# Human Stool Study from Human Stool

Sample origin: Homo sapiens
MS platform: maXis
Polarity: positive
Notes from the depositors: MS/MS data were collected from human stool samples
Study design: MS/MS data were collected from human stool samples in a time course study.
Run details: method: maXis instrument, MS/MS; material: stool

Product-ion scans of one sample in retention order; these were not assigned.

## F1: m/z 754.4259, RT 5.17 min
133.086 / 100
137.065 / 28
177.114 / 84
305.155 / 45
331.171 / 27
349.181 / 68
393.205 / 36
415.217 / 32
437.239 / 41
481.262 / 69
482.266 / 28
525.286 / 67
569.316 / 49
613.351 / 27

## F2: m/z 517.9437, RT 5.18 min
133.087 / 62
155.073 / 44
196.110 / 47
207.055 / 37
233.067 / 42
393.209 / 63
436.221 / 34
437.235 / 96
481.260 / 55
482.264 / 36
515.933 / 37
516.203 / 37
516.275 / 54
517.942 / 100

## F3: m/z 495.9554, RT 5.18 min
95.049 / 23
120.079 / 21
125.065 / 24
130.085 / 27
133.086 / 60
136.080 / 20
155.070 / 40
180.102 / 31
181.104 / 21
184.075 / 38
195.966 / 21
401.194 / 23
475.362 / 100
476.364 / 28

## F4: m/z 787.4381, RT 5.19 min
133.085 / 22
177.113 / 18
229.153 / 7
239.150 / 6
261.130 / 6
305.158 / 6
393.211 / 7
481.258 / 8
569.308 / 6
784.421 / 14
784.918 / 10
784.934 / 9
785.422 / 6
787.430 / 100

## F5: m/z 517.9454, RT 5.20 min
133.087 / 77
138.031 / 30
144.081 / 34
177.113 / 37
178.097 / 34
196.110 / 77
210.117 / 31
305.153 / 56
349.185 / 100
393.211 / 53
437.236 / 59
481.259 / 68
515.936 / 47
517.943 / 72

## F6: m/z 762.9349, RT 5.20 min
111.045 / 24
133.085 / 100
137.059 / 29
177.112 / 65
195.121 / 22
201.124 / 27
287.150 / 22
305.154 / 34
329.161 / 21
331.180 / 27
481.265 / 38
525.286 / 53
551.306 / 25
569.311 / 56

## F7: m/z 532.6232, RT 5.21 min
133.085 / 58
189.045 / 39
207.054 / 49
217.104 / 43
251.077 / 41
261.132 / 48
349.184 / 65
393.208 / 97
481.261 / 100
482.268 / 37
525.282 / 53
530.614 / 57
530.951 / 39
532.625 / 98

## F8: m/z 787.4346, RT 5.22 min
133.086 / 24
155.069 / 7
177.113 / 11
305.154 / 10
349.182 / 8
393.208 / 8
437.234 / 6
481.264 / 6
525.288 / 8
569.321 / 7
784.431 / 13
784.927 / 13
785.425 / 11
787.432 / 100

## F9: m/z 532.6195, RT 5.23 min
137.063 / 40
159.089 / 43
161.126 / 39
210.113 / 50
217.103 / 69
233.073 / 39
305.154 / 61
349.181 / 81
393.212 / 50
437.238 / 91
438.242 / 47
481.265 / 100
521.244 / 48
525.284 / 59

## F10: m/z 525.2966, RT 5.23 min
120.082 / 42
133.089 / 100
136.075 / 28
155.076 / 28
166.091 / 28
183.146 / 39
188.098 / 32
239.142 / 32
271.151 / 28
277.094 / 32
349.177 / 47
393.212 / 34
437.232 / 58
481.255 / 38

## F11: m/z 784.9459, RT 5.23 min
133.086 / 100
137.061 / 23
177.110 / 64
178.118 / 18
221.139 / 34
287.152 / 24
301.131 / 18
305.163 / 22
349.182 / 27
393.214 / 30
503.250 / 18
525.289 / 46
569.315 / 34
613.336 / 25

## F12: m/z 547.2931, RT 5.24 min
111.046 / 43
133.087 / 70
177.111 / 38
217.104 / 38
233.068 / 36
349.180 / 78
391.190 / 39
393.209 / 63
437.234 / 77
481.262 / 71
525.293 / 91
545.286 / 55
545.621 / 98
547.289 / 100

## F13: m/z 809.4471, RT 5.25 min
99.046 / 6
133.087 / 13
177.111 / 13
219.120 / 6
261.130 / 8
349.180 / 14
437.230 / 12
438.246 / 7
481.261 / 10
525.289 / 6
569.306 / 7
806.430 / 15
806.926 / 7
809.446 / 100

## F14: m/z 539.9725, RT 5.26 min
120.083 / 46
133.085 / 100
144.075 / 29
175.097 / 34
177.115 / 35
233.068 / 30
305.155 / 53
321.121 / 27
335.151 / 29
349.174 / 43
393.202 / 36
437.235 / 54
481.267 / 61
525.284 / 93

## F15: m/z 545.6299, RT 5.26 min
120.080 / 32
133.083 / 34
137.062 / 39
147.115 / 35
169.128 / 33
185.092 / 33
199.093 / 35
233.065 / 61
241.090 / 46
349.183 / 55
393.203 / 81
481.261 / 88
525.286 / 100
526.289 / 54

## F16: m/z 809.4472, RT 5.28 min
133.087 / 31
134.091 / 8
177.111 / 15
215.137 / 8
349.181 / 10
375.199 / 10
393.217 / 11
437.232 / 10
481.261 / 8
525.290 / 12
806.438 / 9
806.940 / 8
807.442 / 15
809.445 / 100

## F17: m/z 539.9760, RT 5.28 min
111.045 / 20
120.078 / 18
133.087 / 100
136.078 / 21
144.082 / 22
177.113 / 33
181.096 / 18
195.124 / 18
199.104 / 16
243.124 / 20
247.107 / 16
349.182 / 20
481.260 / 23
525.283 / 33

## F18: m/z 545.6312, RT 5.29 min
129.105 / 39
133.086 / 46
136.075 / 47
173.096 / 34
177.112 / 55
223.104 / 33
226.154 / 38
305.155 / 58
437.236 / 100
481.263 / 89
492.256 / 37
525.286 / 75
526.295 / 44
543.316 / 35

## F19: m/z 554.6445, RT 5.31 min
111.042 / 48
113.060 / 35
133.086 / 100
137.059 / 37
155.074 / 28
177.111 / 32
195.120 / 28
213.160 / 33
365.163 / 27
392.180 / 26
437.229 / 59
481.262 / 30
525.289 / 39
526.285 / 39

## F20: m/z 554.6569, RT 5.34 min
111.045 / 25
120.082 / 27
125.060 / 26
133.086 / 100
137.059 / 20
150.095 / 28
155.065 / 23
175.102 / 29
177.112 / 34
211.162 / 25
261.127 / 32
277.085 / 24
435.224 / 20
475.224 / 24

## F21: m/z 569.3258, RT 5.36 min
91.048 / 38
120.082 / 45
131.071 / 29
133.087 / 100
166.090 / 34
177.112 / 52
217.104 / 31
277.085 / 30
305.163 / 42
383.193 / 36
393.211 / 39
437.235 / 56
481.262 / 38
525.285 / 46

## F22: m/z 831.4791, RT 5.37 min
104.055 / 41
113.059 / 39
160.078 / 39
177.112 / 100
228.133 / 44
229.044 / 42
239.143 / 61
283.168 / 53
327.202 / 60
343.153 / 45
481.253 / 57
523.298 / 42
525.285 / 40
609.259 / 47

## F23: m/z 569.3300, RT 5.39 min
91.051 / 44
99.044 / 30
133.084 / 57
137.058 / 24
155.067 / 25
177.110 / 100
199.099 / 34
229.153 / 36
263.102 / 27
283.168 / 24
305.157 / 25
331.175 / 25
481.264 / 23
525.195 / 23

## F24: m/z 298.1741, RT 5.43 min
124.075 / 28
126.091 / 53
152.069 / 28
166.084 / 83
180.099 / 49
198.112 / 23
211.120 / 34
212.127 / 31
213.135 / 37
225.134 / 38
226.146 / 26
271.141 / 26
272.147 / 48
285.154 / 100

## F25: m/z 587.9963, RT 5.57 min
120.079 / 12
136.074 / 13
173.124 / 9
201.118 / 12
229.156 / 9
297.122 / 11
299.172 / 100
315.127 / 10
343.165 / 19
344.178 / 9
422.245 / 9
464.216 / 24
465.223 / 8
466.234 / 12

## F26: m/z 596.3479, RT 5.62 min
126.094 / 4
166.085 / 9
300.180 / 4
345.178 / 64
346.183 / 13
470.261 / 100
471.265 / 30
472.268 / 7
596.348 / 25

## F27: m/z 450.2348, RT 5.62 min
100.077 / 16
110.072 / 33
128.071 / 13
129.072 / 8
156.077 / 11
255.208 / 10
266.146 / 9
273.218 / 9
325.153 / 77
326.155 / 23
406.304 / 15
430.331 / 100
431.330 / 47
448.332 / 9

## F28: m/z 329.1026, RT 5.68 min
132.012 / 14
132.083 / 15
153.067 / 14
164.986 / 16
179.039 / 20
191.034 / 100
201.038 / 15
209.073 / 15
215.972 / 14
243.109 / 14
258.079 / 14
303.038 / 14
304.295 / 15
311.089 / 21

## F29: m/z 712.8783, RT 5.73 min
120.080 / 100
136.075 / 78
166.085 / 63
181.095 / 55
183.147 / 57
187.107 / 38
211.144 / 47
271.175 / 43
283.139 / 33
292.125 / 52
299.170 / 60
420.185 / 51
481.318 / 44
638.290 / 51

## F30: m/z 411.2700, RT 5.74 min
62.891 / 13
91.059 / 14
175.120 / 13
204.076 / 13
253.055 / 14
261.032 / 13
263.078 / 18
267.123 / 14
273.039 / 14
341.235 / 16
351.252 / 29
377.235 / 13
409.222 / 14
411.267 / 100

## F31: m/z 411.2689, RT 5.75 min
100.112 / 11
119.085 / 11
133.065 / 15
157.101 / 16
233.104 / 17
237.057 / 11
237.118 / 12
263.083 / 26
273.035 / 16
295.194 / 12
309.084 / 16
351.243 / 24
393.088 / 11
411.267 / 100

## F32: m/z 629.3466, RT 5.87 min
126.092 / 29
199.076 / 21
203.101 / 16
275.174 / 24
278.114 / 17
291.170 / 35
303.165 / 100
309.178 / 24
321.179 / 44
322.186 / 22
377.159 / 18
380.153 / 23
467.232 / 26
594.337 / 17

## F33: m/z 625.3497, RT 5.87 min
126.095 / 9
136.071 / 11
231.170 / 10
301.151 / 10
303.167 / 14
343.163 / 11
377.168 / 9
468.247 / 32
477.986 / 10
540.001 / 16
591.307 / 14
593.330 / 10
622.023 / 100
623.030 / 34

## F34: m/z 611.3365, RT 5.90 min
180.099 / 71
194.080 / 27
194.117 / 29
254.117 / 26
303.168 / 47
304.167 / 33
319.160 / 42
359.188 / 86
360.194 / 32
361.169 / 33
468.233 / 32
469.260 / 26
484.278 / 100
609.359 / 66

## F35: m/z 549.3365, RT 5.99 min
103.053 / 5
136.074 / 5
147.044 / 5
150.090 / 4
299.172 / 63
300.180 / 100
301.185 / 31
424.258 / 10
425.262 / 28
426.267 / 9
547.364 / 5
547.391 / 7
549.341 / 34

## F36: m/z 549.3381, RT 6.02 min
299.171 / 52
300.179 / 100
301.185 / 26
424.255 / 15
425.260 / 26
426.267 / 9
549.336 / 35

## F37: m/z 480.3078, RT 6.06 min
126.090 / 11
132.013 / 12
133.069 / 11
165.077 / 11
184.074 / 22
269.117 / 13
269.184 / 13
277.135 / 12
299.127 / 16
367.235 / 16
382.343 / 100
383.347 / 37
398.059 / 11
419.164 / 11

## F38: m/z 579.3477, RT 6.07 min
229.155 / 18
255.145 / 16
329.181 / 33
330.183 / 24
394.214 / 13
422.236 / 100
423.244 / 43
424.249 / 30
436.172 / 28
455.274 / 29
456.288 / 19
547.321 / 36
577.321 / 25
579.349 / 20

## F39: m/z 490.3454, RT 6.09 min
121.064 / 28
161.129 / 50
178.128 / 27
255.206 / 26
273.218 / 100
331.212 / 27
381.279 / 27
383.294 / 36
410.302 / 28
412.313 / 50
428.311 / 30
430.326 / 62
472.343 / 39
490.342 / 38

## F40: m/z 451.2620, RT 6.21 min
110.070 / 20
137.027 / 14
146.098 / 15
156.071 / 16
190.113 / 14
255.208 / 14
349.231 / 26
350.232 / 14
373.226 / 21
374.250 / 13
391.236 / 25
430.316 / 13
449.298 / 17
451.260 / 100

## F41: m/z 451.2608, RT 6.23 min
110.071 / 11
127.041 / 13
130.061 / 10
168.100 / 14
219.148 / 11
295.187 / 14
313.108 / 10
330.138 / 11
341.228 / 10
349.230 / 36
350.236 / 10
373.233 / 14
391.237 / 17
451.260 / 100

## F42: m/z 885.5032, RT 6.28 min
180.098 / 10
242.179 / 6
249.135 / 7
283.111 / 6
343.165 / 10
344.166 / 11
531.249 / 7
591.305 / 13
593.310 / 8
681.710 / 6
760.414 / 18
761.412 / 9
883.491 / 11
885.502 / 100

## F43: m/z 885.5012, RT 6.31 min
171.116 / 6
180.932 / 5
343.164 / 12
384.277 / 5
468.248 / 10
591.313 / 5
635.329 / 7
636.329 / 6
660.761 / 6
760.416 / 11
761.441 / 10
781.904 / 6
883.488 / 8
885.504 / 100

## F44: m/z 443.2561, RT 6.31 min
126.092 / 27
136.073 / 21
151.070 / 13
151.097 / 15
164.113 / 12
168.103 / 14
190.137 / 13
273.155 / 13
283.140 / 21
287.137 / 13
323.105 / 15
343.164 / 100
344.165 / 40
355.084 / 14

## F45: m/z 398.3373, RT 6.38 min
96.084 / 13
111.045 / 11
130.067 / 11
168.099 / 11
175.040 / 12
177.098 / 11
180.051 / 11
199.141 / 15
261.112 / 11
337.171 / 11
355.170 / 14
355.196 / 16
396.321 / 14
398.339 / 100

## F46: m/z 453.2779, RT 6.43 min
144.082 / 24
166.083 / 15
180.099 / 17
218.105 / 14
222.057 / 15
260.128 / 15
343.165 / 18
345.168 / 21
393.253 / 23
401.294 / 17
429.149 / 16
434.221 / 17
451.265 / 21
453.277 / 100

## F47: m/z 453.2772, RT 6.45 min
126.091 / 7
187.143 / 9
201.130 / 5
205.089 / 5
229.126 / 8
284.158 / 7
295.150 / 7
318.073 / 5
349.237 / 5
351.247 / 7
353.187 / 5
393.258 / 25
451.257 / 18
453.277 / 100

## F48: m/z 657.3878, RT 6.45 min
101.070 / 15
144.074 / 15
187.140 / 21
197.129 / 22
215.134 / 28
242.148 / 37
263.135 / 100
264.140 / 34
328.216 / 16
355.229 / 13
387.229 / 14
456.268 / 18
498.262 / 14
563.242 / 14

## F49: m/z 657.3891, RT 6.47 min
120.082 / 29
131.117 / 23
133.084 / 43
177.112 / 33
215.137 / 38
242.146 / 42
263.137 / 100
264.139 / 35
284.105 / 27
356.226 / 24
370.201 / 25
456.279 / 36
569.357 / 22
598.701 / 23

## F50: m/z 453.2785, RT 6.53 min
150.087 / 3
159.109 / 4
185.136 / 3
206.049 / 3
295.154 / 4
303.122 / 3
341.237 / 3
351.247 / 14
352.253 / 3
375.248 / 6
393.259 / 14
394.257 / 5
451.268 / 4
453.279 / 100

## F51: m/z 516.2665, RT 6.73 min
126.087 / 18
152.110 / 34
180.100 / 16
242.154 / 16
273.119 / 19
345.143 / 100
346.149 / 46
347.165 / 24
359.157 / 59
359.233 / 16
360.163 / 30
456.333 / 15
484.241 / 78
485.246 / 20

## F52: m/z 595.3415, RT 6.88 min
126.089 / 25
180.100 / 47
189.026 / 19
289.154 / 20
293.201 / 18
303.167 / 32
304.163 / 27
325.126 / 20
345.175 / 67
351.176 / 19
423.739 / 20
470.259 / 100
471.265 / 29
595.336 / 54

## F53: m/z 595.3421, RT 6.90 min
135.041 / 16
158.992 / 17
180.101 / 89
187.164 / 17
274.139 / 18
299.137 / 20
303.169 / 49
345.179 / 100
346.182 / 27
401.768 / 19
470.257 / 71
471.262 / 37
472.274 / 17
595.346 / 54

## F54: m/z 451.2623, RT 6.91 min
109.102 / 27
145.101 / 26
159.118 / 24
160.117 / 23
173.133 / 44
201.163 / 25
293.213 / 34
303.092 / 23
310.258 / 34
342.242 / 26
356.268 / 27
375.245 / 29
449.247 / 24
451.262 / 100

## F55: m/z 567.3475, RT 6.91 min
110.096 / 8
122.097 / 7
126.089 / 9
159.075 / 8
180.099 / 100
181.106 / 13
220.091 / 8
220.132 / 6
257.174 / 8
266.051 / 6
273.161 / 9
444.226 / 7
490.358 / 6
527.341 / 13

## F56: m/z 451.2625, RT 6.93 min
145.097 / 12
199.144 / 12
228.182 / 12
297.209 / 11
310.270 / 12
349.224 / 16
351.178 / 11
358.267 / 11
373.236 / 15
374.243 / 12
398.313 / 11
434.291 / 11
449.237 / 17
451.263 / 100

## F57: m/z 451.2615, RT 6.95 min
91.055 / 11
119.084 / 14
140.001 / 10
168.099 / 11
169.099 / 10
195.092 / 15
199.088 / 11
281.167 / 14
287.132 / 12
349.232 / 11
352.181 / 11
391.240 / 14
401.129 / 11
451.264 / 100

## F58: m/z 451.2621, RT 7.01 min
117.069 / 17
131.047 / 13
152.057 / 16
156.100 / 13
227.180 / 16
295.201 / 18
299.176 / 13
325.153 / 15
341.237 / 13
355.257 / 15
391.244 / 19
431.318 / 15
449.242 / 15
451.262 / 100

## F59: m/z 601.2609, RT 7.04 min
166.085 / 12
169.103 / 11
177.050 / 12
239.118 / 14
243.113 / 13
255.147 / 16
271.142 / 18
282.216 / 12
285.120 / 38
299.135 / 100
300.140 / 36
301.147 / 24
303.134 / 22
414.264 / 12

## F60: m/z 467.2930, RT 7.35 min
119.086 / 23
131.087 / 19
142.088 / 17
149.132 / 19
203.178 / 28
253.142 / 22
257.232 / 17
296.089 / 17
303.042 / 17
333.931 / 18
365.260 / 24
373.204 / 19
407.267 / 26
467.291 / 100

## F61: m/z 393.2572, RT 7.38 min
121.099 / 34
135.116 / 17
145.101 / 16
201.162 / 19
213.160 / 25
215.176 / 36
284.162 / 17
309.251 / 34
320.242 / 19
327.265 / 28
333.239 / 23
337.245 / 19
355.257 / 24
393.255 / 100

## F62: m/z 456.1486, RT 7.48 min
147.114 / 15
159.113 / 15
175.147 / 17
220.100 / 15
251.172 / 16
263.079 / 100
264.080 / 24
281.090 / 42
291.074 / 36
309.079 / 18
338.261 / 14
413.261 / 15
414.264 / 18
454.320 / 15

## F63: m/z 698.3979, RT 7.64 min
50.935 / 5
202.083 / 5
275.170 / 6
308.126 / 13
349.164 / 5
381.271 / 5
411.270 / 6
413.261 / 100
414.264 / 22
415.267 / 10
469.173 / 5
655.330 / 7
663.389 / 5
695.419 / 6

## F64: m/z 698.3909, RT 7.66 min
125.058 / 14
173.086 / 15
194.113 / 10
259.166 / 11
286.140 / 19
308.124 / 40
326.142 / 14
413.261 / 100
414.264 / 25
415.277 / 10
440.273 / 11
465.194 / 10
516.200 / 12
562.258 / 11

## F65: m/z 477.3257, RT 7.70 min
95.059 / 5
141.065 / 100
142.068 / 12
161.093 / 6
189.086 / 6
308.121 / 5
323.229 / 5
334.272 / 5
344.097 / 6
417.305 / 24
418.306 / 8
460.272 / 6
475.315 / 7
477.325 / 87

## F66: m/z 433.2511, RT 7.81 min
107.088 / 31
119.084 / 43
133.061 / 44
145.101 / 30
150.134 / 25
175.112 / 41
175.145 / 25
215.180 / 31
331.213 / 30
374.234 / 23
381.317 / 34
395.233 / 23
429.225 / 30
433.251 / 100

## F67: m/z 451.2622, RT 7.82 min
109.102 / 30
133.102 / 23
141.063 / 27
145.100 / 23
156.099 / 23
201.163 / 40
215.180 / 30
295.151 / 25
330.301 / 21
413.261 / 100
413.305 / 22
414.278 / 33
432.260 / 23
451.260 / 78

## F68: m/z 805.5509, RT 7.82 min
173.020 / 4
411.246 / 8
413.262 / 100
414.266 / 30
415.276 / 24
416.280 / 5
431.278 / 5

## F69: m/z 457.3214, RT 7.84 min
109.102 / 19
131.093 / 15
147.117 / 17
148.083 / 15
198.976 / 17
217.158 / 15
327.169 / 14
336.282 / 20
413.262 / 48
414.267 / 100
415.271 / 45
447.238 / 18
448.253 / 16
457.315 / 31

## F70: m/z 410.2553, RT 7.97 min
98.984 / 32
133.099 / 30
133.974 / 40
145.099 / 31
147.117 / 42
155.010 / 41
159.116 / 41
185.130 / 55
229.157 / 29
245.154 / 37
309.256 / 100
310.255 / 30
337.251 / 29
355.260 / 69

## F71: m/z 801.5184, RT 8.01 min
391.239 / 5
391.285 / 4
409.171 / 11
411.247 / 100
412.249 / 29
413.262 / 71
414.265 / 18
437.189 / 14

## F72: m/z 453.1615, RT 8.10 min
107.087 / 25
111.079 / 25
149.136 / 27
159.114 / 41
175.145 / 22
187.145 / 36
189.162 / 32
203.177 / 24
205.156 / 46
248.234 / 26
294.242 / 63
334.263 / 22
413.265 / 100
453.164 / 23

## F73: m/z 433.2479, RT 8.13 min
105.071 / 7
107.085 / 30
109.102 / 8
119.085 / 100
120.089 / 18
133.065 / 9
135.079 / 80
144.026 / 7
147.064 / 6
149.125 / 6
159.118 / 6
331.220 / 7
333.241 / 9
433.253 / 16

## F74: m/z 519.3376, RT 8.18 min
100.897 / 4
103.037 / 5
134.047 / 4
141.065 / 100
142.067 / 12
187.142 / 5
417.309 / 19
418.306 / 5
432.231 / 4
459.317 / 8
517.343 / 8
517.370 / 6
519.339 / 96

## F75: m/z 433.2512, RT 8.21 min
105.070 / 13
107.084 / 49
108.086 / 14
119.084 / 100
120.086 / 25
129.052 / 16
135.078 / 62
145.098 / 14
149.127 / 15
157.095 / 14
270.241 / 15
331.218 / 35
333.237 / 14
433.252 / 100

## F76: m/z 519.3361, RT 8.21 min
113.062 / 7
141.066 / 100
142.067 / 12
169.049 / 4
184.075 / 6
417.302 / 19
418.301 / 4
437.188 / 5
459.314 / 17
460.318 / 6
465.247 / 4
481.249 / 5
517.378 / 20
519.340 / 47

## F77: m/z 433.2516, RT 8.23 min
95.085 / 14
104.064 / 22
107.084 / 28
111.046 / 16
119.085 / 100
120.089 / 24
121.096 / 14
130.054 / 13
135.080 / 94
136.082 / 21
331.223 / 39
333.229 / 32
373.224 / 21
433.251 / 70

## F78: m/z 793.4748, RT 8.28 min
136.073 / 7
179.156 / 5
215.145 / 6
222.113 / 5
242.110 / 6
379.279 / 17
380.287 / 8
435.267 / 16
437.087 / 6
437.189 / 100
438.192 / 41
439.197 / 12
489.103 / 6
548.777 / 5

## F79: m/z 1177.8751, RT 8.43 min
339.265 / 10
357.276 / 100
358.279 / 35
375.287 / 20
376.288 / 6
785.584 / 10
786.584 / 8

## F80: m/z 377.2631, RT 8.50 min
105.072 / 37
107.085 / 51
121.101 / 39
133.102 / 57
135.115 / 50
147.115 / 84
149.131 / 46
161.131 / 51
201.162 / 41
215.177 / 38
261.185 / 36
357.275 / 100
358.278 / 38
377.260 / 67

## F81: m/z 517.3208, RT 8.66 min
104.110 / 11
121.041 / 14
139.049 / 100
140.049 / 13
141.066 / 11
148.131 / 11
184.071 / 19
198.035 / 13
364.232 / 10
416.262 / 10
431.250 / 11
457.304 / 14
515.354 / 13
517.325 / 65

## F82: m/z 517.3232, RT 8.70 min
121.098 / 19
139.050 / 100
141.064 / 21
143.090 / 16
149.127 / 18
184.072 / 75
268.127 / 23
279.138 / 16
373.229 / 17
449.243 / 17
457.298 / 25
500.322 / 21
515.326 / 17
515.371 / 17

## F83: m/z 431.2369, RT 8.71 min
119.082 / 38
121.101 / 46
133.098 / 19
135.117 / 33
147.115 / 36
177.126 / 29
191.177 / 19
201.162 / 23
329.202 / 44
330.206 / 19
371.213 / 19
373.225 / 37
374.227 / 19
431.236 / 100

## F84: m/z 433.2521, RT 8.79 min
95.085 / 16
105.070 / 18
119.084 / 21
150.136 / 13
159.110 / 15
161.130 / 13
166.914 / 12
329.202 / 13
331.224 / 31
332.224 / 12
355.216 / 12
414.337 / 12
431.238 / 52
433.252 / 100

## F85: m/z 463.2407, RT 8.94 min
109.100 / 24
119.086 / 25
140.064 / 23
149.092 / 44
151.074 / 47
165.089 / 34
176.991 / 63
191.105 / 22
195.004 / 40
199.150 / 19
205.152 / 25
251.026 / 100
325.270 / 32
463.244 / 70

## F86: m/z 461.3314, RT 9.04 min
141.065 / 45
149.096 / 15
151.073 / 10
159.114 / 10
165.089 / 18
166.090 / 10
176.991 / 17
181.097 / 10
191.148 / 11
251.029 / 13
287.192 / 11
371.191 / 10
459.315 / 14
461.334 / 100

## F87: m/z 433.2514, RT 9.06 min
149.134 / 6
165.089 / 7
201.126 / 6
244.097 / 6
257.216 / 6
321.146 / 8
329.203 / 7
331.224 / 12
332.224 / 6
355.220 / 6
373.228 / 14
374.233 / 5
431.227 / 9
433.252 / 100

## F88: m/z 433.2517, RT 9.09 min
147.113 / 7
161.130 / 9
163.114 / 10
172.107 / 5
175.145 / 5
273.213 / 6
331.227 / 16
332.222 / 6
355.219 / 11
356.215 / 7
373.235 / 9
374.233 / 6
375.254 / 9
433.252 / 100

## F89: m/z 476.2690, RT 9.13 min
98.974 / 17
137.096 / 16
147.115 / 23
161.133 / 18
165.090 / 78
189.171 / 17
195.001 / 24
305.168 / 19
313.270 / 57
314.274 / 19
415.219 / 31
433.230 / 100
434.230 / 41
456.957 / 13

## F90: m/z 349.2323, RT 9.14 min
121.105 / 11
129.070 / 9
137.063 / 10
137.099 / 12
151.075 / 11
165.087 / 10
172.117 / 12
213.169 / 9
216.175 / 9
255.040 / 9
279.095 / 10
293.172 / 14
311.184 / 12
349.231 / 100

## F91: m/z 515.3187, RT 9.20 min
105.877 / 13
137.045 / 100
184.069 / 20
195.001 / 12
223.172 / 17
240.147 / 12
250.103 / 13
327.291 / 12
406.271 / 13
449.202 / 12
453.204 / 12
459.241 / 20
513.331 / 16
515.319 / 34
